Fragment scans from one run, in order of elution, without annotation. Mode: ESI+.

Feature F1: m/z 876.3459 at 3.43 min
876.3481 -- 0.80
727.2786 -- 0.23
528.1902 -- 0.21
326.1727 -- 0.56
308.1603 -- 0.28
213.0866 -- 1.00
196.0592 -- 0.25
185.0909 -- 0.94
167.0793 -- 0.28
131.1122 -- 0.21

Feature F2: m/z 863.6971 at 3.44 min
844.3693 -- 0.71
735.8047 -- 0.52
545.2162 -- 0.52
528.1863 -- 0.88
454.2280 -- 0.46
413.1632 -- 1.00
326.1718 -- 0.78
284.1206 -- 0.90
216.0961 -- 0.63
213.0878 -- 0.95

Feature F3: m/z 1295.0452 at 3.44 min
1293.0160 -- 0.27
1292.5542 -- 0.32
1286.0455 -- 0.23
846.3633 -- 0.26
845.3621 -- 0.51
844.3646 -- 1.00
656.2441 -- 0.21
326.1650 -- 0.31
317.1766 -- 0.36
284.1220 -- 0.23

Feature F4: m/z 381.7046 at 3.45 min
341.2245 -- 0.18
287.1482 -- 0.19
271.9885 -- 0.18
186.0935 -- 0.29
175.1189 -- 0.47
147.1134 -- 0.18
129.1008 -- 0.49
120.0809 -- 1.00
110.0711 -- 0.27
103.0559 -- 0.20

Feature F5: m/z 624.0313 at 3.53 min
624.0318 -- 0.02
622.0286 -- 1.00
558.0143 -- 0.04
540.0056 -- 0.10
477.9901 -- 0.05
475.9944 -- 0.02
455.9873 -- 0.02

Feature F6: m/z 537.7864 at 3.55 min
418.2301 -- 0.26
359.1630 -- 0.27
319.1570 -- 0.50
259.0894 -- 0.29
229.1176 -- 0.40
204.1338 -- 0.39
201.1230 -- 0.53
174.1344 -- 0.28
173.1264 -- 1.00
110.0711 -- 0.25

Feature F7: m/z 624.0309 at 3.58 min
624.0307 -- 0.04
622.0287 -- 1.00
558.0145 -- 0.05
540.0047 -- 0.12
477.9882 -- 0.06
475.9898 -- 0.03
455.9861 -- 0.04
415.9699 -- 0.03
393.9703 -- 0.02

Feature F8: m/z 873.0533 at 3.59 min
859.3677 -- 0.41
727.2869 -- 0.32
656.2521 -- 0.46
545.2130 -- 0.36
528.1898 -- 1.00
454.2347 -- 0.39
284.1286 -- 0.48
231.0961 -- 0.40
203.1361 -- 0.72
185.0919 -- 0.55

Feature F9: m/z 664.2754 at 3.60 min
622.0273 -- 1.00
326.1645 -- 0.27
270.1078 -- 0.32
213.0851 -- 0.30
197.1027 -- 0.28
196.0601 -- 0.28
185.0932 -- 0.51
177.0503 -- 0.29
132.1005 -- 0.38
129.1000 -- 0.34

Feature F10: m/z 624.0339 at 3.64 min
624.0311 -- 0.03
622.0288 -- 1.00
558.0157 -- 0.03
541.0068 -- 0.03
540.0052 -- 0.12
477.9903 -- 0.06
475.9931 -- 0.05
455.9865 -- 0.03
413.9791 -- 0.02
393.9692 -- 0.03

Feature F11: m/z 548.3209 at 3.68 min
341.2166 -- 0.72
325.1848 -- 0.33
245.1712 -- 0.30
244.1636 -- 1.00
239.1142 -- 0.33
231.1038 -- 0.47
213.0856 -- 0.31
199.1819 -- 0.56
129.1009 -- 0.49
110.0710 -- 0.43

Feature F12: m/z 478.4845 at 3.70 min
244.1276 -- 0.35
240.1331 -- 0.25
234.1455 -- 0.18
226.1191 -- 0.29
215.1361 -- 0.22
213.0849 -- 0.28
209.0888 -- 0.25
201.0860 -- 0.12
129.1014 -- 1.00
120.0819 -- 0.14

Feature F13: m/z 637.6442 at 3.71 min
585.2535 -- 0.25
362.2376 -- 0.26
345.1198 -- 0.26
244.1269 -- 0.41
240.1315 -- 0.35
234.1433 -- 0.24
226.1164 -- 0.65
213.0879 -- 0.77
185.0878 -- 0.30
129.1009 -- 1.00

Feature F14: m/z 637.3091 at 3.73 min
637.3173 -- 0.35
567.2249 -- 0.34
544.2086 -- 0.38
344.1280 -- 0.33
244.1284 -- 0.38
240.1334 -- 0.33
226.1159 -- 0.65
213.0841 -- 0.61
185.0907 -- 0.45
129.1013 -- 1.00

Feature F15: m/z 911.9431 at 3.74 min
911.9473 -- 0.46
705.4249 -- 0.14
388.1541 -- 0.17
387.1516 -- 0.59
357.1738 -- 0.13
316.1127 -- 1.00
288.1166 -- 0.13
245.0752 -- 0.23
227.0640 -- 0.13
129.1044 -- 0.18

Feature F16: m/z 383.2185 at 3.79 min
260.1061 -- 0.33
246.1798 -- 0.30
214.1559 -- 0.61
197.1294 -- 0.41
149.0729 -- 0.37
147.1122 -- 0.60
130.0838 -- 0.41
129.1012 -- 0.33
120.0807 -- 1.00
104.0529 -- 0.39

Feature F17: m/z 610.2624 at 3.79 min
610.2618 -- 0.86
458.7507 -- 0.25
322.1860 -- 1.00
289.0784 -- 0.40
271.1783 -- 0.27
186.0884 -- 0.26
175.1193 -- 0.40
171.1151 -- 0.29
129.1012 -- 0.23
120.0798 -- 0.43

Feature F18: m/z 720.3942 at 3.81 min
720.3982 -- 1.00
684.8645 -- 0.52
396.2264 -- 0.77
325.1815 -- 0.46
297.1544 -- 0.71
246.1590 -- 0.47
226.1191 -- 0.92
169.0970 -- 0.68
141.1031 -- 0.70
101.0700 -- 0.59

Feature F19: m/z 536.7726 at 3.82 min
413.2199 -- 0.35
235.1079 -- 1.00
231.1209 -- 0.55
216.0968 -- 0.35
213.1591 -- 0.31
199.1045 -- 0.31
190.0878 -- 0.43
189.0826 -- 0.39
120.0793 -- 0.49
110.0697 -- 0.32

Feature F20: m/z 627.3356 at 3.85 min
625.0637 -- 0.22
506.2867 -- 0.20
345.2323 -- 0.25
244.1617 -- 0.21
243.1335 -- 0.79
215.1399 -- 1.00
201.1166 -- 0.26
171.1145 -- 0.22
127.0870 -- 0.20
115.0826 -- 0.21

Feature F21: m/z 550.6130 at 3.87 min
385.2547 -- 0.22
368.2253 -- 0.26
235.1439 -- 0.48
195.0894 -- 0.26
184.1487 -- 0.20
183.1476 -- 0.21
175.1180 -- 0.25
171.0786 -- 0.20
136.0766 -- 1.00
110.0705 -- 0.32

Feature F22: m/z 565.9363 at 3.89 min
537.3014 -- 0.22
409.2074 -- 0.41
344.1257 -- 0.22
262.1392 -- 0.27
244.1274 -- 0.34
240.1339 -- 0.39
226.1178 -- 0.41
213.0860 -- 0.29
147.1122 -- 0.19
129.1013 -- 1.00

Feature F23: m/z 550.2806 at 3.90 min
526.1752 -- 0.24
385.2515 -- 0.25
368.2277 -- 0.27
235.1442 -- 0.38
205.0960 -- 0.25
187.1367 -- 0.27
175.1182 -- 0.35
136.0748 -- 1.00
129.1050 -- 0.28
110.0705 -- 0.59

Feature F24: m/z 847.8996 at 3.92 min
847.8943 -- 1.00
585.2390 -- 0.13
544.1972 -- 0.14
344.1213 -- 0.11
337.1463 -- 0.12
244.1302 -- 0.20
226.1174 -- 0.38
213.0877 -- 0.11
130.1084 -- 0.13
129.1008 -- 0.65

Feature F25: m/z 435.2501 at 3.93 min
292.2000 -- 0.17
272.0645 -- 0.24
271.0600 -- 1.00
226.1178 -- 0.14
204.1011 -- 0.13
201.1234 -- 0.19
147.1127 -- 0.19
147.0445 -- 0.31
130.0828 -- 0.13
129.1022 -- 0.30

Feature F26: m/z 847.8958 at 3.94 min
839.3901 -- 0.23
725.8585 -- 0.21
544.1953 -- 0.21
537.2916 -- 0.24
373.1570 -- 0.19
355.1623 -- 0.21
244.1289 -- 0.31
226.1174 -- 0.81
130.1007 -- 0.19
129.1007 -- 1.00

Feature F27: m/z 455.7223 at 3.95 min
391.6738 -- 0.19
237.1247 -- 0.39
235.1158 -- 0.26
207.1236 -- 0.19
162.1044 -- 0.22
147.1090 -- 0.23
136.0740 -- 0.62
129.1022 -- 0.34
120.0800 -- 0.42
110.0704 -- 1.00

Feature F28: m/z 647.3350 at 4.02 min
645.0088 -- 0.21
501.2207 -- 0.17
486.2478 -- 0.21
454.2681 -- 0.17
416.3123 -- 0.18
306.1472 -- 0.22
235.1076 -- 0.59
229.1216 -- 0.22
207.1107 -- 0.54
136.0732 -- 1.00

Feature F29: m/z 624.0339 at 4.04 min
624.0316 -- 0.03
622.0292 -- 1.00
558.0167 -- 0.05
540.0045 -- 0.11
477.9883 -- 0.05
475.9921 -- 0.03
455.9884 -- 0.03
393.9691 -- 0.03

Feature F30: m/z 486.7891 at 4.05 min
314.1703 -- 0.72
246.1806 -- 0.61
201.0865 -- 0.60
185.1263 -- 0.50
173.0944 -- 0.43
168.0647 -- 0.38
147.1119 -- 0.34
145.0988 -- 0.53
140.0691 -- 1.00
130.0843 -- 0.41

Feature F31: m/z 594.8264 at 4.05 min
494.2134 -- 0.24
383.1390 -- 0.27
330.6923 -- 0.33
282.1717 -- 0.26
228.1347 -- 0.54
200.1384 -- 1.00
199.1077 -- 0.38
171.1095 -- 0.34
136.0724 -- 0.71
110.0693 -- 0.37

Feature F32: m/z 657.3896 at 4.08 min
584.3406 -- 0.66
541.8206 -- 0.34
541.3056 -- 0.40
326.1722 -- 0.34
228.1349 -- 0.64
216.1420 -- 0.33
201.1075 -- 0.57
200.1367 -- 1.00
171.1162 -- 0.40
147.0755 -- 0.45

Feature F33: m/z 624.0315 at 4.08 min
624.0342 -- 0.03
622.0289 -- 1.00
558.0147 -- 0.04
541.0103 -- 0.02
540.0027 -- 0.12
477.9883 -- 0.05
475.9941 -- 0.03
455.9880 -- 0.03
393.9711 -- 0.03

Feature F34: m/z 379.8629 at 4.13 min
331.2101 -- 0.16
295.1961 -- 0.25
227.1029 -- 0.28
227.0497 -- 0.16
200.1391 -- 0.18
199.1071 -- 0.28
130.0852 -- 0.25
129.1002 -- 1.00
120.0798 -- 0.57
104.0508 -- 0.17

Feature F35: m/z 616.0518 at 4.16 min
564.2540 -- 0.32
433.2122 -- 0.35
235.1060 -- 1.00
231.1212 -- 0.23
209.1394 -- 0.15
189.0845 -- 0.16
175.1193 -- 0.16
175.0843 -- 0.18
130.0636 -- 0.16
120.0807 -- 0.34

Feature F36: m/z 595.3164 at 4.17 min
563.3307 -- 0.30
419.2201 -- 0.33
379.7232 -- 0.24
362.2049 -- 0.29
325.1808 -- 0.25
229.1190 -- 0.41
228.1384 -- 0.32
226.1171 -- 0.33
201.1213 -- 1.00
136.0720 -- 0.31

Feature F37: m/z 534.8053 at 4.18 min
516.3091 -- 0.30
393.7104 -- 0.34
393.2103 -- 0.60
369.1794 -- 0.49
304.1600 -- 0.28
285.0730 -- 0.35
270.1087 -- 1.00
175.1205 -- 0.46
171.1125 -- 0.28
129.0990 -- 0.27

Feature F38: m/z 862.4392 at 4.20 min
862.4412 -- 1.00
860.4483 -- 0.15
757.8226 -- 0.14
718.9156 -- 0.14
677.0612 -- 0.13
670.8353 -- 0.13
585.7824 -- 0.13
562.3088 -- 0.14
302.1391 -- 0.14
212.0998 -- 0.20

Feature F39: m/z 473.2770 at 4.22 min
331.2068 -- 0.34
315.1897 -- 0.62
314.6881 -- 0.36
185.0915 -- 0.45
175.1225 -- 0.31
171.1106 -- 0.40
167.0793 -- 0.27
157.0971 -- 0.29
143.1163 -- 0.75
120.0797 -- 1.00

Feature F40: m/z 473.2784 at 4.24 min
314.6924 -- 0.25
314.1790 -- 0.31
298.1761 -- 0.28
215.1133 -- 0.26
185.0916 -- 0.39
175.1184 -- 0.26
171.1123 -- 0.43
167.0798 -- 0.23
143.1172 -- 0.74
120.0789 -- 1.00

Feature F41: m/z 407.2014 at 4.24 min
351.2026 -- 0.16
302.1508 -- 0.08
294.1809 -- 0.17
207.1120 -- 0.11
156.0818 -- 0.07
155.0800 -- 0.28
147.1137 -- 0.18
143.0818 -- 0.12
121.0825 -- 0.09
120.0801 -- 1.00

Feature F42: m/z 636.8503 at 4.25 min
263.1003 -- 0.38
235.1076 -- 1.00
231.1193 -- 0.29
201.1231 -- 0.40
173.1271 -- 0.84
173.0897 -- 0.31
147.0732 -- 0.41
130.0515 -- 0.57
129.1042 -- 0.26
120.0811 -- 0.27

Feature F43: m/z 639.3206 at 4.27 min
430.2675 -- 0.29
235.1072 -- 1.00
217.0819 -- 0.30
201.1229 -- 0.54
190.0873 -- 0.29
173.1281 -- 0.27
147.0764 -- 0.36
130.0487 -- 0.33
129.1018 -- 0.33
120.0805 -- 0.66

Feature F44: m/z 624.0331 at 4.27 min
624.0357 -- 0.02
622.0293 -- 1.00
558.0156 -- 0.05
540.0058 -- 0.13
477.9899 -- 0.05
475.9952 -- 0.03
455.9868 -- 0.02
413.9771 -- 0.03
393.9702 -- 0.03

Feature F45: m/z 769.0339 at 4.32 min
566.2070 -- 0.19
408.1575 -- 0.21
364.1497 -- 0.24
277.1124 -- 0.24
263.1015 -- 0.38
235.1056 -- 1.00
220.0895 -- 0.30
190.0818 -- 0.23
136.0770 -- 0.25
133.0595 -- 0.47

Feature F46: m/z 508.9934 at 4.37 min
351.6624 -- 0.43
301.1901 -- 0.42
223.1532 -- 0.73
215.1035 -- 0.58
213.0863 -- 0.53
201.1228 -- 0.51
187.1083 -- 0.53
185.0906 -- 0.41
129.1002 -- 0.46
110.0698 -- 1.00

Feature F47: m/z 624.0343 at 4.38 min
624.0310 -- 0.03
622.0297 -- 1.00
558.0155 -- 0.06
540.0058 -- 0.14
477.9885 -- 0.06
475.9914 -- 0.03
455.9873 -- 0.02
413.9720 -- 0.02
393.9690 -- 0.03
351.9646 -- 0.02

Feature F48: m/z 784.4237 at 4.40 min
714.3736 -- 0.26
661.0279 -- 0.40
660.6925 -- 0.30
373.2037 -- 0.31
325.1813 -- 0.23
272.1642 -- 0.39
254.1517 -- 0.22
201.1215 -- 0.61
183.1485 -- 0.32
173.1279 -- 1.00

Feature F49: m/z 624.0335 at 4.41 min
624.0343 -- 0.03
622.0300 -- 1.00
558.0115 -- 0.04
540.0051 -- 0.14
477.9903 -- 0.05
475.9960 -- 0.03
455.9868 -- 0.02
393.9705 -- 0.05
331.9539 -- 0.03

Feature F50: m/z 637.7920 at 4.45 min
303.2162 -- 0.14
274.1630 -- 0.15
273.1542 -- 0.17
217.0793 -- 0.19
186.1253 -- 0.19
175.1163 -- 0.22
159.0896 -- 0.15
136.0747 -- 0.25
129.1011 -- 0.62
120.0797 -- 1.00

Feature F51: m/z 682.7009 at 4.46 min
622.0292 -- 0.58
358.1591 -- 0.24
259.0916 -- 0.17
243.1337 -- 0.19
229.1151 -- 0.41
201.1227 -- 0.59
186.1263 -- 0.19
183.1160 -- 0.17
173.1269 -- 1.00
129.1011 -- 0.38

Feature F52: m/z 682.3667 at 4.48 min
622.0307 -- 0.57
403.1761 -- 0.16
389.2328 -- 0.21
358.1611 -- 0.35
259.0959 -- 0.15
201.1217 -- 0.53
174.1329 -- 0.25
173.1279 -- 1.00
158.0932 -- 0.15
129.1010 -- 0.43

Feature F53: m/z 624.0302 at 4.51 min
624.0312 -- 0.03
622.0288 -- 1.00
558.0145 -- 0.05
541.0084 -- 0.04
540.0052 -- 0.16
477.9882 -- 0.06
475.9919 -- 0.04
455.9885 -- 0.04
415.9730 -- 0.02
393.9714 -- 0.03

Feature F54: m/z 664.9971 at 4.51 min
622.0297 -- 1.00
584.2419 -- 0.10
568.2899 -- 0.11
498.2704 -- 0.11
428.1848 -- 0.09
269.1501 -- 0.11
229.1206 -- 0.11
215.1045 -- 0.12
201.1236 -- 0.15
185.0921 -- 0.12

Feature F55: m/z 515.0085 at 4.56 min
427.1834 -- 0.35
271.0591 -- 0.68
229.1193 -- 0.48
215.1013 -- 0.62
213.0865 -- 0.64
201.1218 -- 0.95
195.0871 -- 0.38
187.1075 -- 0.91
147.1130 -- 0.34
110.0706 -- 1.00

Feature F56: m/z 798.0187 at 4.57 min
798.0244 -- 0.31
576.2266 -- 0.25
408.2224 -- 0.23
310.1639 -- 0.28
283.1221 -- 0.22
278.1516 -- 0.22
261.1201 -- 0.28
186.1253 -- 0.41
129.1010 -- 0.65
120.0797 -- 1.00

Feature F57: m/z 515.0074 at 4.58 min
427.1774 -- 0.29
301.1870 -- 0.37
271.0588 -- 0.60
229.1163 -- 0.49
215.1020 -- 0.40
213.0861 -- 1.00
201.1233 -- 0.80
191.0849 -- 0.28
187.1055 -- 0.61
110.0695 -- 0.57

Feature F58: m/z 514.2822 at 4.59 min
344.1455 -- 0.44
301.1852 -- 0.35
229.1175 -- 0.57
215.0993 -- 0.32
213.0867 -- 0.76
201.1225 -- 1.00
187.1051 -- 0.55
185.0907 -- 0.38
143.0829 -- 0.37
110.0708 -- 0.45

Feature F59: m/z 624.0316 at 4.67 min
622.0289 -- 1.00
558.0163 -- 0.05
540.0048 -- 0.12
477.9891 -- 0.05
475.9925 -- 0.03
455.9870 -- 0.02
415.9727 -- 0.03
393.9696 -- 0.03
331.9540 -- 0.03

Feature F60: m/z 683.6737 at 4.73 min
622.0267 -- 1.00
430.2536 -- 0.26
386.1712 -- 0.25
245.1655 -- 0.32
244.1677 -- 0.44
235.1021 -- 0.28
226.1538 -- 0.39
187.1054 -- 0.28
155.0796 -- 0.48
120.0796 -- 0.26

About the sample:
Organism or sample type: Mus musculus
Mass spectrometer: maXis
Preparation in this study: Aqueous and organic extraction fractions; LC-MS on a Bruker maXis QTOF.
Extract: aqueous
Study: Mouse dataset
MassIVE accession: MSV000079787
